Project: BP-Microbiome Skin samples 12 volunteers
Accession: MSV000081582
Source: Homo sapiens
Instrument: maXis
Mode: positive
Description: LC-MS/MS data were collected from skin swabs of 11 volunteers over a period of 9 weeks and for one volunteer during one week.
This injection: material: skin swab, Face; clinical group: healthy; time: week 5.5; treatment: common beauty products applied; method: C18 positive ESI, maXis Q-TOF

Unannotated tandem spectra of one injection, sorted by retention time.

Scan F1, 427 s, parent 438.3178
(133.0904) 952,
(171.1155) 1047,
(188.1272) 2095,
(211.1072) 889,
(221.1514) 984,
(239.1487) 1952,
(241.1767) 920,
(376.2599) 1000,
(392.3305) 1365,
(399.7840) 1270,
(401.2959) 889,
(415.2538) 936,
(421.3541) 6221,
(438.3177) 10000

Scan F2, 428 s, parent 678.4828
(140.0666) 933,
(146.0918) 1022,
(149.0913) 1022,
(163.1135) 889,
(201.1640) 904,
(211.1419) 918,
(227.1665) 844,
(274.1849) 1111,
(282.9841) 830,
(372.2603) 844,
(392.3070) 948,
(437.3675) 889,
(462.3345) 1052,
(678.4840) 10000

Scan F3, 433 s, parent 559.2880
(115.0779) 937,
(133.0867) 1748,
(140.0690) 825,
(158.1003) 979,
(241.0997) 839,
(265.1557) 811,
(313.2519) 839,
(317.2191) 937,
(327.2177) 979,
(387.3226) 881,
(459.3560) 825,
(479.3294) 895,
(527.4143) 937,
(559.2924) 10000

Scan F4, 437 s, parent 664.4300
(143.0016) 3110,
(250.1785) 2489,
(258.1235) 2932,
(307.1040) 2489,
(323.2536) 2932,
(327.2069) 2534,
(471.3463) 2800,
(567.4411) 2888,
(567.4817) 3689,
(584.4700) 10000,
(585.4762) 9023,
(586.4906) 2578,
(647.4166) 2622,
(652.4035) 2534

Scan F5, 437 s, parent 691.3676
(93.0733) 1069,
(133.0834) 1160,
(167.1191) 1160,
(216.9240) 1214,
(247.9481) 1177,
(314.7776) 1087,
(347.2594) 1812,
(351.2779) 1141,
(438.3235) 1287,
(571.4215) 1431,
(572.4193) 1431,
(573.2906) 1431,
(582.1205) 1087,
(691.3677) 10000

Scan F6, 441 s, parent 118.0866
(118.0865) 10000,
(118.1210) 1733

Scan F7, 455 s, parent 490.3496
(133.0905) 1250,
(141.1203) 1343,
(168.0326) 1250,
(195.1312) 1597,
(243.1414) 1482,
(248.2141) 1366,
(284.2901) 1597,
(314.0160) 1666,
(394.4128) 1366,
(402.3045) 1921,
(421.3449) 1482,
(457.3686) 1296,
(473.2689) 1296,
(490.3500) 10000

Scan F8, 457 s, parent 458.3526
(111.1152) 2486,
(170.1210) 1977,
(187.1040) 1751,
(188.1287) 7966,
(206.1416) 2486,
(224.9904) 1921,
(228.2824) 1780,
(231.0209) 1808,
(280.1055) 1723,
(288.6842) 2006,
(319.1515) 1893,
(405.3963) 1667,
(456.3710) 2599,
(458.3492) 10000

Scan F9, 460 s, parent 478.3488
(95.0824) 1171,
(127.1115) 1290,
(133.0859) 2440,
(181.0089) 1131,
(188.1250) 1290,
(210.1092) 1210,
(251.0508) 2202,
(308.1258) 1210,
(363.1745) 1666,
(364.1708) 1488,
(395.1236) 1131,
(443.3959) 1389,
(460.3228) 1329,
(478.3503) 10000

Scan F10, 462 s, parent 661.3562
(115.0749) 1836,
(123.0828) 1538,
(151.1520) 1862,
(164.1079) 1638,
(168.1279) 1985,
(173.0977) 1464,
(227.2026) 1538,
(254.1465) 1663,
(421.8427) 1663,
(541.4147) 2927,
(553.9922) 1687,
(581.5397) 1638,
(659.4587) 1564,
(661.3569) 10000

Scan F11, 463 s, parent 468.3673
(133.0898) 1931,
(149.1328) 1700,
(152.0774) 1499,
(171.1288) 2190,
(174.9940) 1729,
(175.0913) 1556,
(188.1307) 3862,
(189.1270) 1700,
(193.2022) 1614,
(206.1380) 1959,
(380.2157) 1643,
(454.3298) 2391,
(466.3485) 10000,
(468.3636) 3169

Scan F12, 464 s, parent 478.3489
(117.0904) 2294,
(121.1038) 2368,
(124.0862) 2030,
(151.1497) 1954,
(158.1205) 2218,
(203.1854) 2482,
(243.1570) 2368,
(271.2504) 2744,
(307.1112) 3420,
(324.0432) 2030,
(421.2635) 2444,
(460.3711) 2218,
(461.2203) 2218,
(478.3496) 10000

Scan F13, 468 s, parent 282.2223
(96.0288) 2117,
(97.1032) 1619,
(169.1244) 2739,
(170.0979) 2449,
(183.1066) 249,
(196.1684) 1494,
(211.1325) 3030,
(212.1400) 2034,
(246.2324) 996,
(282.2211) 10000

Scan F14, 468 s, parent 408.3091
(81.0229) 4246,
(108.0409) 4041,
(125.1380) 4658,
(136.1096) 4795,
(178.1181) 5752,
(206.1573) 4177,
(221.1760) 5273,
(227.1967) 4453,
(236.1652) 7603,
(250.1763) 10000,
(251.1870) 5068,
(266.1799) 4932,
(362.3145) 5342,
(406.3013) 4385

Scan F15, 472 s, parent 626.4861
(77.1009) 3865,
(89.0650) 3865,
(113.0643) 3750,
(133.0871) 10000,
(140.0761) 3921,
(146.0928) 5229,
(180.9128) 3977,
(181.1963) 3694,
(221.1470) 4319,
(283.2688) 6250,
(343.3246) 4829,
(349.1889) 4431,
(592.9379) 3750,
(626.4944) 5854

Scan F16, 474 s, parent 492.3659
(89.0596) 897,
(93.0732) 969,
(121.0621) 912,
(133.0834) 912,
(187.0550) 940,
(191.1803) 1011,
(210.1081) 1995,
(238.1394) 983,
(283.2628) 10000,
(284.2682) 2023,
(302.2114) 897,
(397.3237) 1225,
(477.3745) 2407,
(492.3654) 3049

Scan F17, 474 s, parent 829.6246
(115.1113) 3601,
(117.0888) 2350,
(173.1535) 10000,
(174.1577) 1113,
(175.1335) 1288,
(231.1969) 3438,
(232.1918) 1450,
(233.1740) 2188,
(289.2424) 1013,
(365.2745) 988,
(419.2621) 950,
(444.3665) 1200,
(466.3431) 1488,
(826.3649) 925

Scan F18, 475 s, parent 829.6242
(101.0964) 3252,
(115.1164) 6846,
(117.0911) 4417,
(165.8621) 3496,
(173.1536) 7959,
(174.1587) 3252,
(175.1330) 3350,
(231.1927) 10000,
(289.2499) 3252,
(334.2130) 3203,
(367.2721) 4077,
(466.3462) 7041,
(477.3603) 3203,
(539.4299) 3301

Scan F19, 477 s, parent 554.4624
(97.1013) 5117,
(101.0589) 4263,
(113.1298) 4883,
(121.0972) 4187,
(187.0905) 5967,
(216.1399) 4341,
(239.1530) 4419,
(341.7675) 4341,
(436.9401) 6123,
(536.3596) 4109,
(537.4385) 5659,
(538.4241) 5815,
(551.3942) 5503,
(554.4684) 10000

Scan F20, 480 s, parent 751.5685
(99.0798) 2554,
(101.0974) 2446,
(111.0628) 2554,
(117.0924) 3936,
(133.0859) 2659,
(135.1209) 2729,
(173.1531) 6914,
(231.1961) 4504,
(243.1752) 4858,
(262.1826) 2269,
(269.7234) 2375,
(289.2324) 2588,
(291.2215) 2269,
(751.5698) 10000

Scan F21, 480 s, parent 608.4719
(114.0938) 1359,
(123.0408) 1226,
(124.0860) 1057,
(140.0699) 5264,
(188.0977) 1094,
(309.2734) 2737,
(321.2040) 1075,
(327.2272) 10000,
(328.2273) 2529,
(377.1049) 1377,
(407.2035) 1434,
(411.2571) 1207,
(591.4351) 1510,
(608.4744) 1718

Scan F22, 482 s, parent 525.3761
(97.1051) 1737,
(133.0882) 1631,
(143.1134) 1144,
(194.1577) 1250,
(239.1467) 1271,
(299.2536) 1377,
(326.1397) 2013,
(368.3357) 1377,
(479.3958) 1440,
(500.9379) 1293,
(517.8841) 1610,
(522.5967) 1144,
(523.3596) 7861,
(525.3767) 10000

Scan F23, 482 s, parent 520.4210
(99.0779) 3743,
(171.1131) 3184,
(215.1239) 7432,
(227.1277) 6704,
(228.1264) 4805,
(245.1366) 8438,
(309.2753) 10000,
(310.3069) 3743,
(313.2816) 3574,
(345.1308) 3630,
(483.3694) 3408,
(503.4036) 4414,
(517.3654) 3574,
(520.4194) 4973

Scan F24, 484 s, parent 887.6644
(101.0968) 2006,
(115.1106) 7388,
(117.0892) 5552,
(118.0948) 2061,
(173.1529) 10000,
(175.1344) 4504,
(222.1489) 1758,
(231.1988) 4368,
(290.2411) 2803,
(327.2247) 1703,
(349.2547) 2170,
(412.2657) 1731,
(430.3679) 1951,
(887.6597) 1868

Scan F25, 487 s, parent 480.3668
(85.0319) 1938,
(85.1026) 1686,
(100.0836) 1826,
(117.1010) 1742,
(124.0794) 2529,
(145.0501) 3765,
(146.0533) 1742,
(163.0639) 3203,
(180.0870) 2668,
(221.1366) 1967,
(377.0045) 1995,
(423.3381) 1910,
(473.3160) 1967,
(480.3656) 10000

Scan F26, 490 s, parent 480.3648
(119.0863) 958,
(123.1180) 744,
(173.1473) 815,
(189.1625) 801,
(198.2256) 744,
(210.1123) 815,
(215.1821) 987,
(242.1070) 815,
(271.2468) 1159,
(292.2791) 1044,
(297.0840) 758,
(315.2322) 887,
(477.3556) 758,
(480.3668) 10000

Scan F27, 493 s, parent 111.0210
(91.0020) 9331,
(99.9464) 9834,
(100.0199) 2834,
(109.0225) 10000

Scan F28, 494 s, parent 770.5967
(87.0428) 3589,
(99.1194) 3398,
(117.0967) 5898,
(131.0708) 4424,
(133.0862) 10000,
(227.2024) 4680,
(310.2401) 3782,
(375.2888) 3718,
(380.2848) 3655,
(498.9017) 3333,
(512.3250) 4807,
(521.1732) 3589,
(571.9908) 4038,
(770.5951) 9937

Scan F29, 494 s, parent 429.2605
(99.0541) 3774,
(123.1180) 4653,
(142.0806) 3523,
(143.0728) 3396,
(167.1522) 4402,
(171.0297) 3396,
(185.8930) 4717,
(209.2368) 3396,
(243.1380) 3333,
(309.1870) 3459,
(313.2551) 3774,
(349.1752) 2957,
(413.3641) 4844,
(429.2598) 10000

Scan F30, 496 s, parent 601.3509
(77.0571) 1278,
(135.0435) 2233,
(149.1349) 885,
(161.0965) 10000,
(161.1441) 969,
(162.1012) 1658,
(217.1578) 899,
(295.1675) 5171,
(296.1766) 1840,
(297.1859) 941,
(313.1003) 871,
(325.0345) 801,
(362.2485) 983,
(599.4460) 857

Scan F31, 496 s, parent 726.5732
(96.0812) 3152,
(133.0884) 3252,
(175.1304) 2710,
(179.1733) 3054,
(183.1521) 2610,
(258.8486) 3794,
(260.9286) 2905,
(297.0920) 3743,
(430.2910) 2856,
(468.6951) 2957,
(680.7374) 3398,
(709.5581) 2957,
(722.4523) 3005,
(726.5720) 10000

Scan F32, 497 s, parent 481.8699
(115.0795) 1516,
(115.1120) 10000,
(117.0908) 4153,
(118.0926) 2346,
(173.1550) 4658,
(174.1565) 2202,
(175.1288) 4873,
(185.1320) 2076,
(188.1299) 1859,
(214.1509) 1534,
(233.1732) 2996,
(291.2172) 2112,
(463.3607) 1625,
(463.4054) 1750

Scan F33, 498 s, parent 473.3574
(115.1100) 10000,
(117.0930) 7451,
(135.1071) 3921,
(145.1252) 3381,
(173.1533) 9116,
(175.1366) 8188,
(193.1507) 2893,
(233.1742) 4070,
(247.8508) 2793,
(279.0287) 2844,
(292.2249) 3088,
(323.8783) 2793,
(349.2535) 2598,
(397.3476) 2695

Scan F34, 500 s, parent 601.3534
(95.0921) 10000,
(97.1032) 7789,
(107.0502) 8177,
(109.1003) 7139,
(116.0815) 8312,
(174.1088) 7009,
(193.1563) 7270,
(260.1556) 7270,
(274.1326) 7009,
(326.2655) 7920,
(471.2278) 8566,
(515.8505) 7658,
(569.9063) 7658,
(592.3765) 7789

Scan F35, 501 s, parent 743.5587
(115.1118) 4824,
(116.1138) 2273,
(117.0935) 4160,
(125.0603) 2412,
(173.1538) 10000,
(215.1067) 2483,
(231.1906) 3601,
(243.1799) 2656,
(269.7204) 2551,
(306.8919) 2727,
(307.7562) 2588,
(311.3015) 3462,
(366.2978) 2832,
(740.0540) 2378

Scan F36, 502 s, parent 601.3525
(161.0984) 2140,
(162.1050) 1006,
(189.0557) 10000,
(190.0567) 1987,
(215.1053) 1299,
(262.2524) 1414,
(281.1599) 1388,
(295.1037) 1248,
(321.1505) 1847,
(322.1507) 1324,
(471.2187) 6270,
(472.2181) 1159,
(582.5090) 1771,
(583.5097) 1172

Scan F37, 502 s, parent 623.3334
(177.1281) 1268,
(251.1955) 1310,
(254.1501) 1039,
(283.2557) 1310,
(300.0731) 1060,
(309.0969) 1185,
(315.2293) 1102,
(456.2899) 1143,
(462.1518) 1060,
(511.2054) 1768,
(585.4783) 1268,
(604.4829) 1206,
(621.4226) 1975,
(623.3354) 10000

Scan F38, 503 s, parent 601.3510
(189.0542) 3796,
(200.9557) 917,
(215.1052) 5571,
(231.2175) 1261,
(244.1561) 917,
(256.1093) 3311,
(257.1066) 1332,
(295.0957) 3037,
(387.3305) 1103,
(471.2124) 10000,
(472.2170) 1661,
(473.2430) 945,
(489.2166) 931,
(583.5167) 1261

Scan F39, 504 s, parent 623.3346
(114.1024) 1606,
(215.1356) 1486,
(229.1455) 1506,
(271.2012) 1366,
(273.2380) 1445,
(291.1521) 1124,
(327.2465) 1064,
(360.2578) 1405,
(400.2179) 1085,
(488.3947) 1205,
(493.2084) 1064,
(512.2312) 1144,
(615.7348) 1104,
(623.3328) 10000

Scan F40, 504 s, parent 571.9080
(99.0794) 7847,
(147.1246) 5000,
(157.1242) 8154,
(179.0619) 5308,
(193.1259) 5078,
(206.1399) 10000,
(215.1642) 4922,
(227.1936) 4922,
(232.1253) 5615,
(290.7197) 4846,
(468.9670) 5078,
(488.7462) 4846,
(564.9955) 6387,
(568.4407) 6230

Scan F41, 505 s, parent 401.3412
(95.0804) 1661,
(138.9091) 2206,
(149.1254) 1993,
(164.1155) 1782,
(177.1225) 1661,
(193.1147) 1722,
(193.1898) 1843,
(225.1814) 1661,
(225.2232) 1843,
(255.2220) 1873,
(259.8189) 1873,
(283.2619) 1661,
(303.2597) 1903,
(401.3368) 10000

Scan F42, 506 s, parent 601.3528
(149.0963) 7476,
(153.1062) 7026,
(175.0386) 5405,
(189.0505) 8647,
(215.1104) 6484,
(216.1047) 5137,
(270.2557) 5493,
(344.2339) 5044,
(372.2413) 5044,
(393.2094) 5044,
(455.2930) 5767,
(474.3098) 5405,
(598.4410) 10000,
(599.5246) 5317

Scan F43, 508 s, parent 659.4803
(113.1299) 1847,
(125.1344) 1847,
(133.0859) 2374,
(169.1996) 2085,
(177.1114) 2374,
(320.1900) 2295,
(350.2690) 1979,
(387.7771) 1926,
(456.4045) 2085,
(648.4091) 2744,
(650.9713) 3484,
(651.4691) 3193,
(657.4697) 2058,
(659.4801) 10000

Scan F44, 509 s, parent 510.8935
(101.0966) 1538,
(115.1121) 4160,
(116.1132) 1482,
(117.0917) 7637,
(173.1531) 10000,
(174.1495) 1339,
(175.1317) 4358,
(187.7819) 1068,
(214.1555) 1495,
(217.1935) 1054,
(231.1958) 2864,
(289.2390) 1282,
(291.2139) 1866,
(311.2184) 1125

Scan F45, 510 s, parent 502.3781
(99.0826) 2732,
(115.0750) 2361,
(115.1120) 5654,
(117.0913) 10000,
(147.0211) 2081,
(153.0892) 1863,
(173.1533) 4814,
(174.1458) 2174,
(175.1318) 5063,
(175.1599) 3137,
(231.1957) 2981,
(233.1735) 3821,
(255.2288) 2236,
(291.2101) 2112

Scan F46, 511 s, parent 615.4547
(102.0703) 4453,
(243.1848) 5000,
(252.1634) 4177,
(338.7458) 4314,
(358.2759) 4177,
(377.2096) 6782,
(383.3268) 4521,
(437.3431) 4521,
(581.3339) 4385,
(605.8841) 4727,
(607.4348) 7603,
(607.4681) 5615,
(609.9278) 6230,
(615.4531) 10000

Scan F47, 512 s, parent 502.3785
(108.0810) 2399,
(111.0880) 4648,
(115.1133) 9814,
(117.0906) 9409,
(117.1164) 2693,
(155.1100) 2288,
(173.1532) 4170,
(175.1329) 10000,
(188.1315) 2362,
(191.0181) 2324,
(195.1478) 2805,
(229.1424) 2324,
(233.1754) 7637,
(468.3728) 4133

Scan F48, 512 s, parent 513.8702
(81.0319) 1477,
(101.0960) 1364,
(115.1120) 9521,
(117.0908) 5796,
(173.1547) 10000,
(174.1557) 1225,
(175.1330) 2094,
(185.1344) 2233,
(214.1555) 2588,
(231.1974) 1929,
(233.1746) 3562,
(251.1904) 1234,
(371.2357) 1199,
(429.2815) 1285

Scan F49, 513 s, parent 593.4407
(97.1031) 4395,
(160.0635) 4204,
(177.1138) 9365,
(272.1906) 4651,
(317.6972) 4331,
(337.3128) 10000,
(426.8510) 4014,
(492.7270) 4014,
(517.4362) 4395,
(524.8698) 4141,
(584.9210) 10000,
(586.9261) 5542,
(588.2224) 4077,
(593.4402) 7070

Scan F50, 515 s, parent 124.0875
(123.0455) 2322,
(123.9645) 2537,
(124.0872) 10000

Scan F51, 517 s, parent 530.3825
(166.0874) 7710,
(169.1986) 9375,
(210.1152) 7603,
(232.1239) 7085,
(298.1671) 8022,
(300.2692) 6978,
(426.3751) 7085,
(493.4206) 7085,
(518.8782) 9897,
(519.3958) 7603,
(519.8871) 9790,
(520.8882) 7085,
(521.3695) 7397,
(522.3638) 10000

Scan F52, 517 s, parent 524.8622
(115.1134) 3704,
(122.0727) 3650,
(173.1522) 7991,
(214.1563) 4393,
(215.1678) 4709,
(307.1983) 3704,
(381.3264) 5133,
(507.3793) 3862,
(513.8615) 3704,
(518.8834) 6140,
(522.4254) 4447,
(522.6774) 3650,
(523.3478) 10000,
(524.8673) 4655

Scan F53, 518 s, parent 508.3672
(95.0534) 4551,
(102.0683) 4680,
(117.0914) 8784,
(133.0925) 4614,
(177.1099) 10000,
(198.8730) 4871,
(232.1436) 5322,
(254.1456) 6538,
(283.1786) 5063,
(362.7249) 6284,
(461.2587) 4294,
(497.8685) 7051,
(498.3725) 4680,
(499.8483) 4424

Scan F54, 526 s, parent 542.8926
(81.0311) 2522,
(115.1123) 10000,
(117.0911) 7485,
(173.1537) 9888,
(174.1560) 1740,
(175.1331) 3103,
(185.1333) 2539,
(214.1543) 3374,
(231.1961) 3208,
(232.1958) 1696,
(233.1737) 2927,
(243.1772) 3059,
(289.2362) 3989,
(347.2780) 1354

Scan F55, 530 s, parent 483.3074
(109.1025) 1439,
(136.9854) 1490,
(184.8929) 2299,
(187.1369) 1187,
(217.0148) 1414,
(262.2571) 1414,
(278.8465) 1288,
(282.8242) 1692,
(330.7987) 1490,
(424.4278) 1262,
(450.4191) 1768,
(465.3455) 1212,
(474.5591) 1793,
(483.3094) 10000

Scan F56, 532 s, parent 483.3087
(93.0733) 1632,
(131.9738) 1720,
(137.0993) 1720,
(152.0921) 1661,
(184.8864) 1691,
(215.0570) 1866,
(244.8524) 1924,
(259.1466) 2274,
(391.8233) 1604,
(394.7288) 1691,
(440.1705) 1575,
(464.8005) 2100,
(480.3925) 1866,
(483.3095) 10000

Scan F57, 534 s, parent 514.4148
(97.1012) 1195,
(121.0972) 1108,
(151.1472) 1173,
(185.8932) 1195,
(199.1281) 1238,
(213.7790) 1565,
(342.7713) 1043,
(376.8853) 1369,
(380.4326) 1043,
(453.3555) 1195,
(472.3914) 1261,
(482.2896) 1217,
(512.8477) 1108,
(514.4150) 10000

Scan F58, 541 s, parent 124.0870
(124.0386) 2476,
(124.0872) 10000,
(124.1262) 337

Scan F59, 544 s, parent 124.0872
(96.9250) 1954,
(124.0864) 10000

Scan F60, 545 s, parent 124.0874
(83.0630) 2969,
(124.0887) 10000

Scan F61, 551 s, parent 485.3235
(90.9784) 895,
(107.0832) 911,
(123.0807) 821,
(150.9347) 895,
(191.1475) 821,
(217.2005) 865,
(282.8943) 970,
(320.8697) 985,
(370.8087) 865,
(382.3352) 1179,
(426.8186) 851,
(462.3311) 925,
(482.3686) 851,
(485.3237) 10000

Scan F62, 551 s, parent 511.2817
(83.0866) 1305,
(115.1048) 1017,
(142.9376) 10000,
(145.0918) 1094,
(193.1177) 1113,
(298.7383) 1075,
(324.8417) 1036,
(336.8059) 1036,
(444.8083) 1209,
(477.4301) 1017,
(490.8144) 1229,
(508.5533) 1229,
(509.3516) 1113,
(511.2830) 3550

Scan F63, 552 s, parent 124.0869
(107.0585) 1616,
(124.0876) 10000

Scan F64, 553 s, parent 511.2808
(81.0373) 1206,
(142.9392) 10000,
(144.9390) 1206,
(160.9515) 1609,
(188.1317) 1066,
(226.9783) 1014,
(327.2182) 997,
(371.1688) 944,
(444.2972) 892,
(465.3883) 909,
(465.4184) 1136,
(471.3663) 1066,
(509.3842) 1469,
(511.2837) 2500

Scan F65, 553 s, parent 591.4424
(97.0641) 4438,
(115.1124) 6062,
(117.0912) 6878,
(161.1320) 4438,
(173.1577) 7249,
(233.1777) 5502,
(242.1848) 4438,
(243.1758) 7626,
(272.1998) 8379,
(298.7437) 5314,
(342.7461) 4752,
(412.3634) 4501,
(589.4452) 4501,
(591.4435) 10000

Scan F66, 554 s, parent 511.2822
(94.1081) 1002,
(142.9394) 10000,
(144.9358) 771,
(160.9533) 1556,
(188.1282) 771,
(233.1596) 880,
(243.2007) 785,
(273.2582) 717,
(309.2404) 839,
(369.8030) 785,
(492.4193) 785,
(501.3572) 1028,
(505.6619) 704,
(511.2786) 2544

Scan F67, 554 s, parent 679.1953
(127.8660) 3105,
(142.9360) 9404,
(164.9207) 3152,
(188.1227) 3105,
(217.1438) 3379,
(256.2462) 3469,
(264.8477) 7217,
(320.7241) 2969,
(425.3910) 4385,
(495.2555) 4155,
(511.2852) 10000,
(607.4019) 3562,
(634.4734) 3469,
(676.4670) 6118

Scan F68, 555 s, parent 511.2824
(82.9464) 980,
(90.9775) 1117,
(137.1320) 1031,
(138.1372) 980,
(142.9386) 10000,
(144.9471) 997,
(160.9545) 1117,
(168.9151) 1031,
(177.1147) 1117,
(271.7221) 1357,
(318.2541) 1340,
(491.4487) 1014,
(509.5534) 1460,
(511.2846) 4038

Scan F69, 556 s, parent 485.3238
(80.9496) 2476,
(139.1507) 1832,
(142.0856) 1865,
(148.9338) 1672,
(149.0551) 1672,
(150.9298) 2025,
(184.8881) 4116,
(212.1806) 1736,
(216.9210) 2186,
(352.0943) 1769,
(369.3527) 2539,
(449.3436) 1929,
(463.2547) 1801,
(485.3241) 10000

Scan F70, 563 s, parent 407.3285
(80.9585) 1971,
(144.9314) 2207,
(169.0573) 2065,
(172.1158) 2159,
(185.8852) 1643,
(200.8712) 1549,
(246.9348) 1361,
(260.9451) 1455,
(268.1098) 1737,
(310.8431) 2301,
(389.3286) 1643,
(391.3434) 1503,
(393.3517) 2488,
(407.3262) 10000

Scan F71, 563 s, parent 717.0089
(101.0966) 7163,
(157.1205) 5991,
(173.1530) 4324,
(284.8100) 4956,
(291.2268) 4595,
(308.8241) 3379,
(386.8144) 3333,
(635.4873) 4729,
(636.0029) 4324,
(637.9631) 7026,
(638.4574) 6484,
(647.2437) 4370,
(714.5195) 10000,
(717.0080) 7656

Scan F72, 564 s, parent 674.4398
(101.0947) 784,
(111.0422) 797,
(142.9385) 809,
(177.1704) 784,
(310.8574) 784,
(369.3595) 1127,
(442.3759) 760,
(550.3681) 735,
(640.4463) 10000,
(640.9449) 2781,
(641.4406) 2133,
(655.9229) 735,
(656.5441) 870,
(672.4869) 1017

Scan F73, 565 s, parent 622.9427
(115.1138) 2920,
(117.0939) 3145,
(173.1533) 10000,
(175.1331) 3242,
(233.1759) 4133,
(240.7576) 1906,
(243.1814) 1956,
(269.7197) 1956,
(289.2357) 1857,
(327.7610) 2822,
(482.3732) 2302,
(620.4569) 4456,
(620.9615) 3020,
(622.9459) 4778

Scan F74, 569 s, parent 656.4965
(101.0991) 4907,
(115.1131) 6777,
(117.0903) 8052,
(173.1544) 10000,
(174.1577) 3970,
(175.1306) 4868,
(214.1526) 6968,
(233.1778) 4082,
(270.2296) 5171,
(272.6974) 3970,
(289.2438) 2883,
(291.2158) 3408,
(480.3138) 3220,
(523.3771) 2922

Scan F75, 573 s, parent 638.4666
(115.1118) 10000,
(117.0896) 2776,
(173.1563) 4790,
(175.1388) 3464,
(214.1535) 4619,
(231.1933) 4473,
(241.1993) 2727,
(269.7221) 3022,
(272.1937) 4497,
(301.2138) 3367,
(311.2234) 2800,
(629.4500) 4104,
(629.9539) 2703,
(638.4722) 4570

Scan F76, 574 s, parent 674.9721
(80.9494) 1760,
(115.1120) 1984,
(280.1853) 3630,
(305.1039) 1787,
(366.7652) 1843,
(521.3004) 1815,
(623.0714) 1843,
(667.9662) 2849,
(670.9562) 3630,
(671.4665) 10000,
(671.5624) 1984,
(671.9753) 5952,
(672.4785) 3184,
(674.9766) 3826

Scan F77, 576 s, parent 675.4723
(115.1115) 10000,
(173.1552) 6021,
(231.1962) 7515,
(251.1617) 3582,
(252.1613) 3979,
(280.1854) 3931,
(281.2029) 3533,
(309.2291) 3831,
(338.2553) 3782,
(671.4646) 4827,
(671.9687) 4626,
(672.4744) 5771,
(673.7623) 3730,
(675.4652) 7017

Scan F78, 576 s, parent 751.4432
(115.1132) 743,
(216.9207) 753,
(243.1753) 1357,
(666.9893) 1913,
(667.4904) 2310,
(667.9879) 942,
(668.9769) 743,
(669.4660) 10000,
(669.9667) 7163,
(670.4672) 2944,
(670.9611) 793,
(671.4647) 922,
(748.5082) 912,
(748.9277) 783

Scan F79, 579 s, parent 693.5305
(101.0934) 4841,
(115.1085) 4797,
(117.0907) 5972,
(158.9663) 3123,
(173.1523) 6787,
(231.1962) 4299,
(233.1786) 5293,
(266.1957) 3440,
(272.1943) 3530,
(289.2366) 3484,
(298.7439) 5205,
(301.2166) 5522,
(688.0187) 4480,
(693.5220) 10000

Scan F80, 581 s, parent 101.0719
(101.0729) 10000

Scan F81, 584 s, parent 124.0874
(76.9735) 1270,
(124.0879) 10000

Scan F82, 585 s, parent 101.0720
(80.9387) 3032,
(101.0700) 10000

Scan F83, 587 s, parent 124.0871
(105.9649) 1332,
(124.0874) 10000

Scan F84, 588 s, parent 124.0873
(107.0646) 806,
(124.0869) 10000

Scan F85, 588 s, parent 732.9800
(156.0970) 677,
(214.1561) 668,
(256.9558) 564,
(267.8396) 755,
(447.7139) 625,
(693.8193) 695,
(698.4858) 10000,
(698.9216) 773,
(698.9872) 3733,
(699.4910) 3862,
(699.9993) 1250,
(700.4938) 582,
(710.4755) 608,
(717.6575) 677

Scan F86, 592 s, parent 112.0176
(99.5239) 10000,
(100.5120) 7543

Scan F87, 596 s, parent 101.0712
(100.4500) 773,
(100.5137) 3262,
(100.6154) 2576,
(101.0046) 3132,
(101.0720) 10000,
(101.2265) 1245

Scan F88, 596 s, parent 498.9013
(90.9775) 1394,
(158.9646) 1503,
(226.9519) 10000,
(252.8710) 1394,
(294.9295) 2377,
(306.9369) 1558,
(318.8820) 1202,
(336.8021) 1885,
(339.1044) 1147,
(362.9229) 2240,
(368.3625) 1202,
(388.8736) 1120,
(427.7347) 1093,
(430.9104) 1147

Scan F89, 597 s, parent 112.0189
(98.0103) 10000,
(100.0141) 6880,
(100.9587) 4839

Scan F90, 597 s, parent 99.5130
(79.0181) 2144,
(86.9408) 574,
(88.0039) 1818,
(88.0236) 10000,
(89.9677) 584,
(93.1173) 689,
(97.0101) 6162,
(97.0283) 6172,
(98.0075) 1847

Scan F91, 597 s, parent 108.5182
(79.0187) 761,
(87.0060) 890,
(88.0045) 937,
(88.0248) 609,
(89.0105) 1335,
(97.0115) 890,
(97.0306) 597,
(97.9787) 515,
(98.0129) 10000,
(98.0791) 515,
(98.9633) 468,
(100.0144) 527,
(103.9486) 703,
(106.0166) 668
